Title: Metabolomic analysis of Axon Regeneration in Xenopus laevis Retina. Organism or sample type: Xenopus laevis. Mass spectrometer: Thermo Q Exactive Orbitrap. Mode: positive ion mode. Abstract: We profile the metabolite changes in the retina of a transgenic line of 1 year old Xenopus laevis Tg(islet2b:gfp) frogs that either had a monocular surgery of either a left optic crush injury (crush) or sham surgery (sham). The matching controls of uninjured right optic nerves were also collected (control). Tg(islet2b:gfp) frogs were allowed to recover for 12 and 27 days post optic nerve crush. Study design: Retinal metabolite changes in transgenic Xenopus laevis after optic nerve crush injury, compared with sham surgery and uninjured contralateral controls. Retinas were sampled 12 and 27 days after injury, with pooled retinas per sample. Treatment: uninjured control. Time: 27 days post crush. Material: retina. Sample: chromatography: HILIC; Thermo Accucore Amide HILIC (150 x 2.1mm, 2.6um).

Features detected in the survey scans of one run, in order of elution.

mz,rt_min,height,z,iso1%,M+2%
212.1486,0.10,6.3e5,-,-,-
182.1898,0.10,6.2e5,-,-,-
620.4347,0.10,6.1e5,1,31,-
654.3956,0.10,6.1e5,1,35,24
522.3175,0.10,6.0e5,1,27,34
449.2857,0.10,5.9e5,1,29,-
155.1440,0.10,5.8e5,-,-,-
130.1588,0.10,5.8e5,-,-,-
321.1298,0.10,5.6e5,-,-,-
527.2728,0.10,5.4e5,1,35,31
587.2727,0.10,5.3e5,1,36,52
127.1228,0.10,5.3e5,-,-,-
255.1558,0.10,5.2e5,-,-,-
141.1382,0.10,5.1e5,-,-,-
301.0741,0.10,5.0e5,-,-,-
330.3143,0.10,4.8e5,1,28,-
328.2317,0.10,4.8e5,-,-,-
308.2420,0.10,4.7e5,-,-,-
242.2834,0.10,4.6e5,-,-,-
302.2832,0.10,4.5e5,-,-,-
698.4216,0.10,4.3e5,1,37,39
476.3049,0.10,4.2e5,1,22,-
478.2914,0.10,4.2e5,-,-,-
675.3248,0.10,4.0e5,1,26,41
453.2080,0.10,4.0e5,1,20,-
387.0857,0.10,4.0e5,-,-,-
160.1327,0.10,3.8e5,-,-,-
405.2597,0.10,3.7e5,1,28,-
114.1277,0.10,3.6e5,-,-,-
437.2341,0.10,3.5e5,1,21,-
158.1535,0.10,3.5e5,-,-,-
132.0029,0.10,3.4e5,-,-,-
270.3145,0.10,3.3e5,-,-,-
425.2857,0.10,3.3e5,-,-,-
571.2990,0.10,3.2e5,1,49,35
129.1384,0.10,3.1e5,-,-,-
172.1690,0.10,3.1e5,-,-,-
439.2206,0.10,3.0e5,-,-,-
296.2421,0.10,3.0e5,-,-,-
472.3616,0.10,2.9e5,1,31,-
239.1481,0.10,2.8e5,-,-,-
350.1655,0.10,2.7e5,-,-,-
155.1538,0.10,2.7e5,-,-,-
277.0768,0.10,2.7e5,-,-,-
391.1920,0.10,2.6e5,-,-,-
146.1172,0.26,2.9e6,1,9,-
83.0608,0.26,2.8e6,-,-,-
79.9902,0.26,2.3e6,-,-,-
282.3146,0.26,2.1e6,1,17,-
263.0881,0.26,2.0e6,1,21,-
324.1501,0.26,1.9e6,1,18,-
337.1452,0.26,1.8e6,1,27,-
300.3251,0.26,1.7e6,1,17,-
353.1442,0.26,1.7e6,1,21,-
360.3612,0.26,1.6e6,1,27,-
217.1040,0.26,1.5e6,1,12,-
273.1663,0.26,1.3e6,1,13,-
318.2912,0.26,1.2e6,1,16,27
87.1001,0.26,1.1e6,-,-,-
305.1560,0.26,1.0e6,-,-,-
233.2005,0.26,9.8e5,1,14,-
261.1300,0.26,9.6e5,-,-,-
277.1132,0.26,8.8e5,1,24,-
118.0862,0.26,8.5e5,-,-,-
125.1072,0.26,8.4e5,-,-,-
346.3093,0.26,8.1e5,1,21,-
566.3436,0.26,7.4e5,1,24,27
118.1226,0.26,6.7e5,-,-,-
344.2268,0.26,6.7e5,1,12,-
388.2528,0.26,6.5e5,-,-,-
331.2079,0.26,6.5e5,1,17,-
132.1017,0.26,6.2e5,-,-,-
610.3697,0.26,6.2e5,1,25,33
300.2007,0.26,6.2e5,-,-,-
532.3826,0.26,6.1e5,1,36,-
349.1821,0.26,5.9e5,1,13,-
69.0453,0.26,5.8e5,-,-,-
228.2679,0.26,5.8e5,-,-,-
215.1248,0.26,5.7e5,-,-,-
576.4087,0.26,5.6e5,1,35,-
522.3175,0.26,5.1e5,1,13,32
493.3119,0.26,5.1e5,-,-,-
144.9818,0.26,4.9e5,-,-,-
620.4348,0.26,4.9e5,1,48,-
318.2781,0.26,4.9e5,-,-,-
371.0910,0.26,4.8e5,-,-,-
296.2938,0.26,4.7e5,-,-,-
488.3565,0.26,4.6e5,-,-,-
432.2790,0.26,4.5e5,1,24,-
313.1975,0.26,4.4e5,-,-,-
173.0780,0.26,4.3e5,-,-,-
196.2054,0.26,4.2e5,-,-,-
664.4610,0.26,4.1e5,-,-,-
87.0920,0.26,4.1e5,-,-,-
444.3304,0.26,4.1e5,1,27,-
641.3641,0.26,4.0e5,-,-,-
698.4217,0.26,4.0e5,1,27,-
654.3957,0.26,3.9e5,1,33,-
139.1226,0.26,3.8e5,-,-,-
553.3120,0.26,3.8e5,1,40,-
476.3053,0.26,3.7e5,-,-,-
597.3379,0.26,3.6e5,-,-,-
312.2886,0.26,3.6e5,-,-,-
119.1178,0.26,3.5e5,-,-,-
203.1749,0.26,3.5e5,-,-,-
527.2730,0.26,3.5e5,-,-,-
365.1560,0.26,3.5e5,-,-,-
233.0779,0.26,3.4e5,-,-,-
212.1486,0.26,3.4e5,-,-,-
326.3770,0.26,3.4e5,-,-,-
675.3249,0.26,3.3e5,-,-,-
393.2080,0.26,3.2e5,-,-,-
495.0891,0.26,3.2e5,-,-,-
543.2468,0.26,3.2e5,-,-,-
270.2783,0.26,3.2e5,-,-,-
587.2727,0.26,3.2e5,-,-,-
240.1798,0.26,3.1e5,-,-,-
631.2987,0.26,3.1e5,1,25,-
342.1007,0.26,3.1e5,-,-,-
348.3249,0.26,3.1e5,-,-,-
537.3379,0.26,3.1e5,-,-,-
366.2910,0.26,3.0e5,-,-,-
478.2915,0.26,3.0e5,-,-,-
132.0029,0.26,3.0e5,-,-,-
472.3618,0.26,3.0e5,-,-,-
208.1174,0.26,2.9e5,-,-,-
338.2598,0.26,2.9e5,-,-,-
81.0452,0.26,2.9e5,-,-,-
449.2857,0.26,2.9e5,-,-,-
409.1821,0.26,2.8e5,-,-,-
314.3042,0.26,2.8e5,-,-,-
95.0606,0.26,2.8e5,-,-,-
116.1070,0.26,2.8e5,-,-,-
685.3900,0.26,2.8e5,-,-,-
328.2318,0.26,2.8e5,-,-,-
255.1557,0.26,2.8e5,-,-,-
121.0162,0.26,2.7e5,-,-,-
141.1382,0.26,2.7e5,-,-,-
330.3144,0.26,2.7e5,-,-,-
509.2860,0.26,2.7e5,-,-,-
368.4239,0.26,2.6e5,-,-,-
321.1299,0.26,2.6e5,-,-,-
277.1039,0.26,2.6e5,-,-,-
405.0519,0.26,2.6e5,-,-,-
215.1247,0.36,1.5e6,-,-,-
173.0779,0.36,1.1e6,-,-,-
208.1172,0.36,9.8e5,-,-,-
240.1796,0.36,9.5e5,-,-,-
195.1221,0.36,8.3e5,-,-,-
255.1558,0.36,6.3e5,-,-,-
296.2421,0.36,5.4e5,-,-,-
391.1918,0.36,5.0e5,-,-,-
148.0963,0.36,3.7e5,-,-,-
527.2726,0.41,3.2e6,-,-,-
365.1560,0.41,3.2e6,1,23,-
144.9818,0.41,3.1e6,-,-,-
81.0451,0.41,3.0e6,-,-,-
368.4237,0.41,3.0e6,1,28,-
330.3144,0.41,2.9e6,-,-,-
285.3271,0.41,2.8e6,-,-,-
675.3250,0.41,2.8e6,-,-,-
685.3902,0.41,2.7e6,1,29,-
543.2465,0.41,2.7e6,-,-,-
321.1299,0.41,2.7e6,1,26,-
483.2467,0.41,2.7e6,-,-,-
571.2987,0.41,2.6e6,-,-,-
444.3304,0.41,2.6e6,1,35,-
509.2858,0.41,2.6e6,-,-,-
437.2343,0.41,2.5e6,-,-,-
118.0862,0.41,2.5e6,-,-,-
196.2054,0.41,2.4e6,-,-,-
146.9799,0.41,2.4e6,-,-,-
581.3641,0.41,2.4e6,1,38,-
478.2914,0.41,2.4e6,-,-,-
302.2831,0.41,2.4e6,-,-,-
130.1588,0.41,2.4e6,-,-,-
453.2081,0.41,2.3e6,-,-,-
155.1440,0.41,2.3e6,-,-,-
537.3375,0.41,2.3e6,1,28,-
280.2989,0.41,2.3e6,-,-,-
153.1382,0.41,2.3e6,-,-,-
476.3053,0.41,2.2e6,-,-,-
203.1748,0.41,2.2e6,-,-,-
141.1382,0.41,2.2e6,-,-,-
277.1040,0.41,2.1e6,-,-,-
242.2834,0.41,2.1e6,-,-,-
314.3041,0.41,2.1e6,-,-,-
708.4871,0.41,2.1e6,1,39,-
497.2340,0.41,2.1e6,-,-,-
116.1069,0.41,2.1e6,-,-,-
719.3510,0.41,2.1e6,1,63,-
348.3251,0.41,2.0e6,-,-,-
342.1005,0.41,2.0e6,-,-,-
308.2422,0.41,2.0e6,-,-,-
123.0790,0.41,2.0e6,-,-,-
342.3355,0.41,1.9e6,-,-,-
114.1106,0.41,1.9e6,-,-,-
506.3231,0.41,1.9e6,1,29,-
405.0517,0.41,1.8e6,-,-,-
328.2317,0.41,1.7e6,-,-,-
119.1178,0.41,1.7e6,-,-,-
625.3900,0.41,1.7e6,-,-,-
615.3250,0.41,1.7e6,-,-,-
465.2600,0.41,1.7e6,-,-,-
366.2909,0.41,1.7e6,-,-,-
374.3405,0.41,1.7e6,-,-,-
387.0858,0.41,1.7e6,-,-,-
742.4480,0.41,1.7e6,-,-,-
160.1327,0.41,1.6e6,-,-,-
100.1122,0.41,1.6e6,-,-,-
212.1485,0.41,1.6e6,-,-,-
158.1535,0.41,1.5e6,-,-,-
233.0778,0.41,1.4e6,-,-,-
495.0886,0.41,1.4e6,-,-,-
312.3612,0.41,1.4e6,-,-,-
71.0820,0.41,1.4e6,-,-,-
91.0544,0.41,1.4e6,-,-,-
405.2596,0.41,1.4e6,-,-,-
200.2002,0.41,1.4e6,-,-,-
400.3044,0.41,1.4e6,-,-,-
182.1899,0.41,1.3e6,-,-,-
338.2597,0.41,1.3e6,-,-,-
479.0939,0.41,1.3e6,-,-,-
472.3616,0.41,1.3e6,-,-,-
439.2207,0.41,1.3e6,-,-,-
254.2834,0.41,1.3e6,-,-,-
336.2730,0.41,1.3e6,-,-,-
499.2205,0.41,1.3e6,-,-,-
520.3309,0.41,1.2e6,-,-,-
272.2938,0.41,1.2e6,-,-,-
659.3508,0.41,1.2e6,-,-,-
251.1845,0.41,1.2e6,-,-,-
270.3145,0.41,1.2e6,-,-,-
121.9743,0.41,1.2e6,-,-,-
111.0917,0.41,1.1e6,-,-,-
481.2604,0.41,1.1e6,-,-,-
313.3201,0.41,1.1e6,-,-,-
114.1277,0.41,1.1e6,-,-,-
529.2696,0.41,1.1e6,-,-,-
242.2470,0.41,1.0e6,-,-,-
228.2315,0.41,1.0e6,-,-,-
511.0839,0.41,1.0e6,-,-,-
127.1227,0.41,9.9e5,-,-,-
239.1481,0.41,9.8e5,-,-,-
703.3765,0.41,9.8e5,-,-,-
144.1379,0.41,9.7e5,-,-,-
389.2493,0.41,9.7e5,-,-,-
434.2653,0.41,9.2e5,-,-,-
350.1655,0.41,9.2e5,-,-,-
108.0808,0.41,9.1e5,-,-,-
129.1384,0.41,9.0e5,-,-,-
87.6954,0.41,8.9e5,-,-,-
268.2109,0.41,8.8e5,-,-,-
763.3768,0.41,8.8e5,-,-,-
425.2858,0.41,8.7e5,-,-,-
462.2964,0.41,8.6e5,-,-,-
545.2439,0.41,8.6e5,-,-,-
132.0029,0.41,8.6e5,-,-,-
276.2677,0.41,8.5e5,-,-,-
329.1922,0.41,8.4e5,-,-,-
285.2893,0.41,8.3e5,-,-,-
541.2603,0.41,8.3e5,-,-,-
786.4730,0.41,8.1e5,-,-,-
485.2435,0.41,7.8e5,-,-,-
97.0763,0.41,7.4e5,-,-,-
186.1847,0.41,7.3e5,-,-,-
172.1690,0.41,7.1e5,-,-,-
326.2524,0.41,7.0e5,-,-,-
388.3924,0.41,6.9e5,-,-,-
299.3050,0.41,6.6e5,-,-,-
258.2783,0.41,6.6e5,-,-,-
91.0536,0.41,6.5e5,-,-,-
550.3485,0.41,6.4e5,-,-,-
101.1075,0.41,6.3e5,-,-,-
516.3875,0.41,6.3e5,-,-,-
214.2159,0.41,6.0e5,-,-,-
271.1506,0.41,5.9e5,-,-,-
368.2879,0.41,5.7e5,-,-,-
130.1224,0.41,5.1e5,-,-,-
165.1381,0.41,5.1e5,-,-,-
301.0741,0.41,5.1e5,-,-,-
87.6970,0.41,5.1e5,-,-,-
169.1694,0.41,5.1e5,-,-,-
372.2577,0.41,5.0e5,-,-,-
128.1432,0.41,4.8e5,-,-,-
341.2650,0.41,4.6e5,-,-,-
789.2829,0.41,4.5e5,-,-,-
602.2348,0.41,4.5e5,-,-,-
317.0482,0.41,4.4e5,-,-,-
87.6947,0.41,4.4e5,-,-,-
174.1484,0.41,4.3e5,-,-,-
271.2735,0.41,4.1e5,-,-,-
455.1941,0.41,4.1e5,-,-,-
87.6936,0.41,4.0e5,-,-,-
231.1195,0.41,3.8e5,-,-,-
120.0807,0.41,3.6e5,-,-,-
480.2883,0.41,3.6e5,-,-,-
122.0730,0.41,3.5e5,-,-,-
286.3368,0.52,9.7e5,-,-,-
353.1846,0.52,5.0e5,-,-,-
139.1226,0.52,3.8e5,-,-,-
196.2054,0.52,2.8e5,-,-,-
83.0608,0.59,1.6e6,-,-,-
144.9817,0.59,4.1e5,-,-,-
344.2265,0.64,3.1e6,1,18,-
277.1130,0.64,3.0e6,1,18,-
300.2006,0.64,2.9e6,1,9,-
388.2525,0.64,2.7e6,1,17,-
532.3823,0.64,2.6e6,1,36,-
610.3693,0.64,2.4e6,1,25,19
576.4083,0.64,2.4e6,1,33,-
349.1818,0.64,2.4e6,1,11,-
566.3433,0.64,2.3e6,1,27,31
132.1016,0.64,2.3e6,-,-,-
139.1225,0.64,2.2e6,-,-,-
118.0861,0.64,2.2e6,-,-,-
118.1225,0.64,2.2e6,-,-,-
228.2678,0.64,2.1e6,-,-,-
331.2077,0.64,2.1e6,1,18,-
318.2779,0.64,2.1e6,1,22,-
75.1002,0.64,2.1e6,-,-,-
488.3563,0.64,2.0e6,1,34,-
326.3767,0.64,1.9e6,1,20,-
620.4344,0.64,1.9e6,1,31,-
654.3954,0.64,1.9e6,1,38,22
102.1278,0.64,1.8e6,-,-,-
296.2936,0.64,1.8e6,1,16,-
432.2787,0.64,1.7e6,1,20,-
522.3173,0.64,1.7e6,1,31,38
313.1972,0.64,1.7e6,1,17,-
69.0453,0.64,1.6e6,-,-,-
270.2781,0.64,1.6e6,-,-,-
444.3302,0.64,1.5e6,1,22,-
203.1747,0.64,1.5e6,-,-,-
493.3116,0.64,1.4e6,1,30,-
365.1558,0.64,1.4e6,-,-,-
371.0908,0.64,1.4e6,1,25,-
393.2078,0.64,1.4e6,-,-,-
144.9817,0.64,1.4e6,-,-,-
597.3376,0.64,1.4e6,1,39,-
312.2884,0.64,1.4e6,-,-,-
196.2054,0.64,1.4e6,-,-,-
328.2317,0.64,1.3e6,-,-,-
95.0606,0.64,1.3e6,-,-,-
698.4216,0.64,1.3e6,1,38,24
240.1796,0.64,1.3e6,-,-,-
215.1247,0.64,1.3e6,-,-,-
478.2910,0.64,1.3e6,-,-,-
212.1485,0.64,1.2e6,-,-,-
553.3115,0.64,1.2e6,1,33,-
208.1172,0.64,1.2e6,-,-,-
81.0451,0.64,1.2e6,-,-,-
476.3048,0.64,1.2e6,-,-,-
664.4605,0.64,1.2e6,1,41,-
387.0857,0.64,1.1e6,1,18,-
641.3638,0.64,1.1e6,1,37,-
483.2466,0.64,1.1e6,1,22,23
182.1898,0.64,1.1e6,-,-,-
449.2854,0.64,1.1e6,1,27,-
527.2727,0.64,1.1e6,1,35,41
103.0948,0.64,1.1e6,-,-,-
130.1587,0.64,1.1e6,-,-,-
314.3040,0.64,1.1e6,-,-,-
437.2341,0.64,1.0e6,-,-,-
587.2726,0.64,1.0e6,1,31,57
132.0029,0.64,1.0e6,-,-,-
123.0789,0.64,1.0e6,-,-,-
348.3247,0.64,1.0e6,1,23,25
116.1069,0.64,1.0e6,-,-,-
119.1178,0.64,1.0e6,-,-,-
368.4236,0.64,9.9e5,1,34,-
543.2464,0.64,9.9e5,1,29,32
537.3377,0.64,9.9e5,1,41,-
409.1818,0.64,9.7e5,-,-,-
321.1297,0.64,9.6e5,-,-,-
277.1039,0.64,9.2e5,-,-,-
631.2985,0.64,9.2e5,1,58,50
675.3246,0.64,9.2e5,1,35,38
153.1381,0.64,9.0e5,-,-,-
330.3141,0.64,8.8e5,-,-,-
366.2907,0.64,8.7e5,-,-,-
242.2833,0.64,8.6e5,-,-,-
453.2079,0.64,8.6e5,-,-,-
302.2830,0.64,8.5e5,-,-,-
372.2577,0.64,8.4e5,-,-,-
472.3615,0.64,8.3e5,-,-,-
313.3199,0.64,8.3e5,-,-,-
141.1382,0.64,8.3e5,-,-,-
146.9798,0.64,8.2e5,-,-,-
195.1221,0.64,8.2e5,-,-,-
571.2985,0.64,8.1e5,-,-,-
495.0885,0.64,8.1e5,1,29,-
308.2420,0.64,8.0e5,-,-,-
233.0777,0.64,8.0e5,-,-,-
155.1440,0.64,7.9e5,-,-,-
509.2857,0.64,7.9e5,1,26,-
106.0457,0.64,7.9e5,-,-,-
296.2421,0.64,7.8e5,-,-,-
87.0920,0.64,7.7e5,-,-,-
391.1917,0.64,7.6e5,-,-,-
